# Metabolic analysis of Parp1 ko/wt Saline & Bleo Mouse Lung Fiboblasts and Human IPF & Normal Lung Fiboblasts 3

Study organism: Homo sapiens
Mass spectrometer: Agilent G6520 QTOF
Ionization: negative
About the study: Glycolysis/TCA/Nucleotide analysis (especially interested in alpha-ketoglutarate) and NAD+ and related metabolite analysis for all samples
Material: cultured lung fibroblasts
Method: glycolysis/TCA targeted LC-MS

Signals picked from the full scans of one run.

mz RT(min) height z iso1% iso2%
271.227 27.05 5.2e2 - - -
489.281 27.06 1.0e3 - - -
153.867 27.06 5.3e2 - - -
503.273 27.08 9.7e2 - - -
486.257 27.08 6.1e2 - - -
681.339 27.08 5.6e2 - - -
234.921 27.10 8.6e2 - - -
221.841 27.10 7.6e2 - - -
174.062 27.10 6.3e2 - - -
958.238 27.10 6.1e2 - - -
909.056 27.10 5.9e2 - - -
157.084 27.10 5.2e2 - - -
1010.010 27.10 4.9e2 - - -
390.250 27.10 4.8e2 - - -
635.355 27.11 8.5e2 - - -
174.988 27.11 8.4e2 - - -
195.032 27.11 8.2e2 - - -
1080.007 27.11 6.2e2 - - -
142.020 27.11 5.4e2 - - -
662.369 27.11 4.9e2 - - -
517.273 27.13 6.2e2 - - -
607.382 27.13 5.8e2 - - -
280.979 27.13 5.3e2 - - -
497.166 27.13 5.2e2 - - -
351.220 27.15 9.1e2 - - -
257.239 27.15 6.6e2 - - -
325.185 27.15 6.2e2 - - -
809.442 27.15 5.0e2 - - -
249.973 27.15 5.0e2 - - -
211.928 27.15 4.8e2 - - -
982.290 27.16 1.1e3 - - -
433.293 27.16 1.0e3 - - -
978.976 27.16 9.6e2 - - -
637.351 27.16 5.2e2 - - -
364.886 27.16 4.9e2 - - -
199.167 27.18 8.5e2 - - -
1036.027 27.18 5.6e2 - - -
502.260 27.18 5.5e2 - - -
446.238 27.18 5.2e2 - - -
271.155 27.19 9.0e2 - - -
423.090 27.19 8.5e2 - - -
292.888 27.19 7.3e2 - - -
242.220 27.21 1.0e3 - - -
940.007 27.21 8.1e2 - - -
693.971 27.21 6.3e2 - - -
437.265 27.23 5.7e2 - - -
269.242 27.24 8.8e2 - - -
325.181 27.24 8.6e2 - - -
288.905 27.24 7.5e2 - - -
309.172 27.24 5.6e2 - - -
177.039 27.26 9.4e2 - - -
581.356 27.26 5.9e2 - - -
211.064 27.26 5.2e2 - - -
249.158 27.28 1.0e3 - - -
130.088 27.28 6.1e2 - - -
116.970 27.29 1.0e3 - - -
856.981 27.29 9.1e2 - - -
515.283 27.29 8.7e2 - - -
271.158 27.29 8.2e2 - - -
223.022 27.29 7.9e2 - - -
603.958 27.29 7.8e2 - - -
316.064 27.29 6.9e2 - - -
1046.003 27.29 6.5e2 - - -
1080.008 27.29 6.0e2 - - -
447.266 27.29 5.0e2 - - -
1005.006 27.29 4.9e2 - - -
501.258 27.31 7.7e2 - - -
419.011 27.31 5.3e2 - - -
458.216 27.31 4.9e2 - - -
132.995 27.33 6.4e2 - - -
196.903 27.33 5.4e2 - - -
437.107 27.33 5.3e2 - - -
153.866 27.33 5.0e2 - - -
448.259 27.33 4.8e2 - - -
129.091 27.36 7.4e2 - - -
339.032 27.36 7.2e2 - - -
1010.022 27.36 6.4e2 - - -
488.280 27.36 6.2e2 - - -
112.987 27.38 9.0e2 - - -
994.021 27.38 5.1e2 - - -
345.086 27.39 1.0e3 - - -
219.847 27.39 7.3e2 - - -
192.069 27.43 6.9e2 - - -
156.943 27.44 7.3e2 - - -
262.061 27.44 6.4e2 - - -
116.072 27.44 5.5e2 - - -
270.939 27.44 5.3e2 - - -
325.016 27.46 8.7e2 - - -
177.042 27.46 7.0e2 - - -
269.245 27.46 6.7e2 - - -
330.917 27.46 6.6e2 - - -
472.252 27.46 6.3e2 - - -
68.995 27.46 5.5e2 - - -
151.051 27.48 5.6e2 - - -
364.889 27.48 5.2e2 - - -
423.091 27.49 9.4e2 1 45 -
242.217 27.49 7.1e2 - - -
299.003 27.51 8.1e2 - - -
236.174 27.51 5.6e2 - - -
437.106 27.53 5.9e2 - - -
